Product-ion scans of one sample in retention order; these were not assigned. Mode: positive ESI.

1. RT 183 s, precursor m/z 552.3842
|m/e|Rel. Int.|
|:---|:---|
|70.0681|5|
|183.1509|24|
|184.1535|5|
|211.1434|60|
|229.1563|100|
|230.1561|17|
|306.2172|4|
|324.2239|8|
|325.2299|4|

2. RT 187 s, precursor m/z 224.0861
|m/e|Rel. Int.|
|:---|:---|
|152.0516|7|
|179.0614|100|
|180.0626|24|
|181.0730|5|
|196.0826|5|
|207.0560|29|
|208.0617|7|

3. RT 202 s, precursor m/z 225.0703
|m/e|Rel. Int.|
|:---|:---|
|119.9619|5|
|120.0420|5|
|146.0652|5|
|148.0885|5|
|152.0484|15|
|153.0470|19|
|168.0650|5|
|170.0657|8|
|178.0396|12|
|179.0594|100|
|180.0597|25|
|181.0655|4|
|197.0715|5|
|198.0959|4|
|207.0562|57|
|208.0585|11|
|225.0671|21|

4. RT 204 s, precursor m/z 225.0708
|m/e|Rel. Int.|
|:---|:---|
|152.0495|9|
|171.0542|4|
|179.0614|100|
|180.0644|17|
|197.0709|7|
|207.0561|38|
|208.0593|7|
|225.0672|14|

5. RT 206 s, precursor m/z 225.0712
|m/e|Rel. Int.|
|:---|:---|
|152.0533|5|
|153.0463|5|
|170.0625|5|
|179.0612|100|
|180.0644|23|
|197.0723|4|
|207.0552|28|
|208.0608|5|

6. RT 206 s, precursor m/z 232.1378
|m/e|Rel. Int.|
|:---|:---|
|77.0538|5|
|89.0399|6|
|103.0538|7|
|116.0434|6|
|120.0459|6|
|130.0655|11|
|131.0487|13|
|134.0573|5|
|144.0446|11|
|146.0558|7|
|157.0552|4|
|158.0878|8|
|158.9045|4|
|159.0683|100|
|160.0711|20|
|162.0546|37|
|162.1604|5|
|167.0670|8|
|169.0915|6|
|172.0782|23|
|173.0849|14|
|175.0670|16|
|186.0916|36|
|187.0888|5|
|200.1108|8|
|205.9414|6|
|214.1255|6|
|232.1350|72|

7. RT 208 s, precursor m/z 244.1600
|m/e|Rel. Int.|
|:---|:---|
|116.0569|7|
|129.0496|8|
|130.0653|9|
|144.0367|9|
|146.0555|12|
|158.0610|53|
|159.0694|100|
|160.0763|10|
|162.0627|24|
|172.0776|23|
|173.0762|30|
|175.0648|21|
|176.0634|16|
|178.0505|5|
|183.0608|6|
|184.0767|20|
|186.0683|7|
|187.1016|5|
|188.0706|8|
|189.0684|10|
|192.1042|6|
|194.1149|5|
|196.0735|7|
|197.0834|5|
|198.0849|19|
|199.9662|8|
|202.0719|7|
|213.1189|8|
|216.1082|8|
|224.1359|6|
|226.1247|22|
|242.1586|5|

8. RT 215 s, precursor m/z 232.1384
|m/e|Rel. Int.|
|:---|:---|
|116.0499|10|
|129.0566|10|
|146.0630|24|
|147.0677|54|
|162.0543|9|
|173.0844|9|
|175.0619|100|
|176.0669|38|
|187.0926|10|
|188.0791|20|
|190.0774|12|
|230.1486|27|

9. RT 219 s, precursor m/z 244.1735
|m/e|Rel. Int.|
|:---|:---|
|81.0483|5|
|98.0874|5|
|120.0526|3|
|135.0626|4|
|159.0694|80|
|160.0755|5|
|162.0626|5|
|168.0788|4|
|171.0695|4|
|172.0775|20|
|173.0761|3|
|175.0608|3|
|179.0981|5|
|184.0737|6|
|185.0787|6|
|186.0738|5|
|187.0879|4|
|198.0867|4|
|212.1058|4|
|242.1546|9|
|244.1706|100|

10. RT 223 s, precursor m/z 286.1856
|m/e|Rel. Int.|
|:---|:---|
|120.0841|13|
|145.0712|11|
|146.0632|11|
|156.0770|24|
|157.0948|14|
|158.0630|17|
|159.0622|9|
|160.0781|41|
|162.0545|12|
|170.0599|14|
|172.0714|18|
|173.0846|13|
|174.0576|13|
|175.0616|22|
|176.0743|11|
|183.0607|20|
|184.0711|19|
|185.0814|24|
|186.0563|32|
|187.1016|12|
|192.8027|21|
|198.0926|46|
|199.0938|12|
|200.1073|16|
|202.0899|13|
|202.9517|12|
|203.0970|15|
|211.0969|12|
|216.0976|17|
|241.1362|21|
|260.9573|18|
|270.1840|100|
|284.1447|11|

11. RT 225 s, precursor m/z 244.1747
|m/e|Rel. Int.|
|:---|:---|
|148.0260|5|
|158.0599|10|
|159.0695|100|
|160.0751|20|
|162.0528|10|
|172.0738|43|
|173.0785|9|
|175.0688|6|
|183.0689|4|
|184.0745|23|
|185.0818|15|
|186.0949|10|
|188.0963|5|
|197.1007|4|
|235.1161|4|
|242.1542|22|

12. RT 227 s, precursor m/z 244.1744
|m/e|Rel. Int.|
|:---|:---|
|130.0646|13|
|145.0551|5|
|156.0177|5|
|158.0598|5|
|159.0674|100|
|160.0710|22|
|172.0766|25|
|173.0837|5|
|175.0687|6|
|184.0759|17|
|185.0782|5|
|186.0867|8|
|242.1512|13|

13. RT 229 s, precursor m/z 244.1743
|m/e|Rel. Int.|
|:---|:---|
|130.0769|5|
|159.0676|100|
|160.0720|21|
|168.0813|10|
|172.0782|26|
|173.0815|10|
|175.0657|8|
|184.0780|25|
|185.0810|11|
|186.0806|7|
|210.9746|5|
|242.1578|16|

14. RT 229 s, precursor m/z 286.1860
|m/e|Rel. Int.|
|:---|:---|
|110.0729|9|
|129.0494|7|
|131.0702|7|
|144.0059|10|
|146.0618|24|
|154.0577|8|
|156.1773|8|
|158.0585|12|
|159.0656|48|
|161.0821|9|
|162.0529|19|
|163.0539|9|
|167.0664|7|
|170.0605|13|
|171.0694|7|
|172.0760|22|
|173.0844|7|
|175.0577|10|
|184.0745|25|
|185.0891|12|
|186.0614|24|
|188.0827|7|
|189.0770|8|
|196.0733|7|
|198.0880|48|
|199.0938|23|
|200.0845|7|
|201.0852|8|
|215.0305|9|
|226.1356|8|
|239.1013|9|
|242.1565|8|
|270.1856|100|
|271.1873|11|
|284.1981|8|
|286.1837|63|

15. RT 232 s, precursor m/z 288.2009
|m/e|Rel. Int.|
|:---|:---|
|105.0364|6|
|114.0401|6|
|157.0788|5|
|158.0606|19|
|159.0682|100|
|160.0735|26|
|162.0597|6|
|172.0753|16|
|173.0761|7|
|174.0620|12|
|174.8416|5|
|175.0614|30|
|176.0683|7|
|182.1047|4|
|183.0657|12|
|184.0736|26|
|185.0781|21|
|186.0797|6|
|187.0911|5|
|188.0778|7|
|189.0892|7|
|190.0688|5|
|196.7970|5|
|198.0894|17|
|199.0986|7|
|211.0951|6|
|229.0478|4|
|258.1468|6|
|270.1856|80|
|271.1840|14|
|286.1776|62|

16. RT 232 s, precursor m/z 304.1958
|m/e|Rel. Int.|
|:---|:---|
|157.1986|11|
|158.0629|26|
|159.0722|31|
|160.0737|9|
|163.1110|8|
|172.0714|13|
|174.0586|10|
|175.0645|8|
|176.0655|10|
|178.0504|10|
|180.0547|8|
|184.0760|12|
|186.0567|31|
|188.0682|9|
|189.0495|10|
|196.0645|13|
|198.0773|8|
|201.0853|11|
|203.0878|8|
|205.9775|10|
|210.0962|10|
|212.1121|12|
|216.1069|10|
|240.1474|10|
|245.1714|10|
|248.9787|11|
|284.1689|18|
|286.1795|100|
|287.1826|16|
|298.1190|10|
|302.1741|12|

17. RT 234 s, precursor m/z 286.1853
|m/e|Rel. Int.|
|:---|:---|
|117.0477|9|
|144.0609|9|
|146.0631|21|
|150.0963|6|
|154.0736|7|
|156.0818|7|
|158.0606|17|
|159.0674|61|
|160.0788|11|
|162.0545|35|
|167.0747|9|
|172.0791|56|
|175.0648|28|
|176.0713|10|
|182.0960|8|
|183.0648|25|
|184.0755|50|
|185.0881|25|
|186.0843|15|
|187.0578|8|
|188.0699|45|
|189.0770|8|
|196.0823|7|
|197.0832|6|
|198.0890|42|
|199.0923|16|
|200.0678|14|
|202.0898|10|
|209.0810|8|
|212.1080|6|
|221.7465|6|
|224.1066|8|
|268.1687|6|
|270.1820|51|
|275.2754|9|
|286.1815|100|

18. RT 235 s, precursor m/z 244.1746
|m/e|Rel. Int.|
|:---|:---|
|145.0533|5|
|156.0817|6|
|159.0682|100|
|160.0759|8|
|168.0823|6|
|172.0738|31|
|173.0825|8|
|175.0642|15|
|184.0750|23|
|185.0804|16|
|186.0619|6|
|242.1546|32|

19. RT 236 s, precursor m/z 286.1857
|m/e|Rel. Int.|
|:---|:---|
|81.0712|14|
|118.0705|14|
|125.0337|13|
|132.0731|13|
|146.0593|22|
|147.0740|14|
|156.0792|12|
|158.0606|31|
|159.0705|100|
|160.0756|25|
|162.0560|46|
|170.0978|11|
|172.0759|30|
|174.0536|15|
|175.0639|56|
|176.0657|14|
|183.0745|17|
|184.0741|83|
|185.0824|26|
|186.0845|68|
|188.0683|46|
|189.0706|20|
|198.0877|79|
|199.0984|30|
|200.0712|24|
|201.0827|12|
|210.1145|11|
|214.1106|17|
|222.9250|12|
|224.1066|14|
|226.1137|26|
|227.0936|13|
|240.1356|21|
|268.1672|11|
|275.8468|12|
|284.1758|14|

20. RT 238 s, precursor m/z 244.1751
|m/e|Rel. Int.|
|:---|:---|
|159.0683|100|
|160.0698|11|
|168.0780|5|
|172.0755|33|
|173.0801|7|
|175.0624|5|
|184.0746|25|
|185.0793|13|
|186.0888|8|
|242.1529|18|

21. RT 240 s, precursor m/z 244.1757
|m/e|Rel. Int.|
|:---|:---|
|158.0598|4|
|159.0680|100|
|160.0756|10|
|172.0763|36|
|173.0821|5|
|184.0728|4|
|185.0824|4|
|186.0846|6|
|242.1557|10|

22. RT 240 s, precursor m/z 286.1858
|m/e|Rel. Int.|
|:---|:---|
|100.0795|5|
|105.0391|5|
|116.0500|4|
|127.0516|4|
|146.0631|9|
|147.0316|5|
|156.0738|4|
|158.0587|12|
|159.0700|66|
|160.0796|10|
|162.0499|20|
|167.0748|9|
|170.0539|5|
|171.0694|7|
|172.0781|33|
|175.0626|48|
|176.0704|14|
|183.0686|10|
|184.0749|39|
|185.0767|8|
|186.0879|22|
|188.0694|20|
|198.0925|38|
|199.0989|14|
|200.0788|10|
|201.0853|12|
|203.9152|6|
|210.0896|4|
|216.0975|5|
|226.1280|4|
|228.1515|4|
|240.1383|10|
|242.1467|6|
|245.1714|5|
|270.1649|4|
|286.1820|100|

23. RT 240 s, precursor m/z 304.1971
|m/e|Rel. Int.|
|:---|:---|
|158.0638|9|
|159.0685|20|
|160.0745|4|
|175.0632|14|
|176.0686|8|
|184.0754|6|
|188.0727|5|
|198.0914|8|
|199.1002|8|
|212.1075|5|
|286.1783|100|
|287.1788|20|

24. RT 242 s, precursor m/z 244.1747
|m/e|Rel. Int.|
|:---|:---|
|119.0837|6|
|125.0693|6|
|132.0425|6|
|146.0630|6|
|155.0006|7|
|158.0568|9|
|159.0675|100|
|160.0758|4|
|170.0538|6|
|172.0747|44|
|173.0811|15|
|174.0626|8|
|175.0629|11|
|184.0779|21|
|185.1014|6|
|187.0578|4|
|202.0807|6|
|242.1555|10|
|242.3053|4|

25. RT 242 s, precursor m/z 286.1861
|m/e|Rel. Int.|
|:---|:---|
|95.0497|6|
|116.0568|12|
|131.0723|8|
|132.0498|7|
|144.0478|11|
|146.0599|12|
|147.0662|6|
|158.0601|21|
|159.0683|100|
|160.0763|17|
|161.0484|7|
|162.0530|18|
|171.0610|8|
|172.0749|36|
|173.0760|12|
|174.0585|12|
|175.0642|43|
|176.0741|12|
|183.0696|16|
|184.0733|42|
|185.0838|19|
|186.0832|29|
|188.0696|9|
|189.0594|9|
|198.0919|77|
|199.0966|12|
|200.0976|8|
|201.0803|8|
|202.0842|21|
|212.1081|26|
|214.0782|7|
|254.1444|6|
|268.1727|7|
|270.1874|10|
|284.1873|9|
|286.1823|100|

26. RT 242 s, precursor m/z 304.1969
|m/e|Rel. Int.|
|:---|:---|
|158.0610|11|
|159.0692|25|
|160.0689|9|
|162.0497|6|
|173.0844|5|
|174.0522|6|
|175.0672|6|
|176.0732|17|
|184.0694|5|
|185.0815|7|
|186.0791|4|
|187.0722|5|
|198.0938|9|
|200.0839|4|
|201.0834|6|
|202.0740|5|
|226.1211|5|
|268.1727|6|
|286.1787|100|
|287.1862|14|
|302.1782|8|

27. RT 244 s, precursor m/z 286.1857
|m/e|Rel. Int.|
|:---|:---|
|134.0568|6|
|144.0440|7|
|145.0479|5|
|146.0522|7|
|154.0655|5|
|156.0777|9|
|157.0785|5|
|158.0609|23|
|159.0689|100|
|160.0708|20|
|161.0496|6|
|162.0560|19|
|168.0843|6|
|169.0908|5|
|172.0753|37|
|173.0875|7|
|174.0542|16|
|175.0638|36|
|183.0743|6|
|184.0761|41|
|185.0768|12|
|186.0826|21|
|191.1949|6|
|198.0912|58|
|199.0893|11|
|200.0678|10|
|202.0922|12|
|212.1018|8|
|212.9138|7|
|213.1091|6|
|226.1163|11|
|241.1357|5|
|242.9902|5|
|244.1740|6|
|245.0213|6|
|270.1880|11|

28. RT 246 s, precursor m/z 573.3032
|m/e|Rel. Int.|
|:---|:---|
|172.0712|11|
|193.9815|10|
|256.1706|6|
|277.1610|6|
|298.1391|100|
|299.1344|16|
|313.1613|8|
|314.2032|9|
|316.2369|8|
|385.1592|11|
|388.9966|11|
|485.0721|8|

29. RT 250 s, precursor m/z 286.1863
|m/e|Rel. Int.|
|:---|:---|
|116.0487|6|
|118.0636|7|
|130.0666|9|
|145.0484|8|
|146.0585|12|
|147.0695|7|
|154.0657|5|
|156.0813|11|
|158.0607|42|
|159.0678|100|
|160.0716|18|
|162.0528|31|
|167.0740|6|
|168.0814|5|
|171.0712|6|
|172.0771|29|
|174.0584|14|
|175.0614|25|
|176.0721|21|
|183.0702|38|
|184.0766|78|
|185.0812|15|
|186.0741|13|
|187.0557|8|
|188.0703|17|
|189.0744|5|
|196.0750|10|
|198.0914|58|
|199.0963|11|
|200.0784|4|
|201.0815|4|
|202.0930|5|
|212.1084|9|
|240.1378|13|
|268.1667|4|
|270.1888|10|

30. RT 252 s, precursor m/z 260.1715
|m/e|Rel. Int.|
|:---|:---|
|146.0621|16|
|147.0699|19|
|175.0647|100|
|176.0681|16|
|188.0723|23|
|189.0779|5|

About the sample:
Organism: Pseudomonas aeruginosa
Acquired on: microTOF LC
Strain: PA14
Extract: ethyl acetate/methanol
Genotype: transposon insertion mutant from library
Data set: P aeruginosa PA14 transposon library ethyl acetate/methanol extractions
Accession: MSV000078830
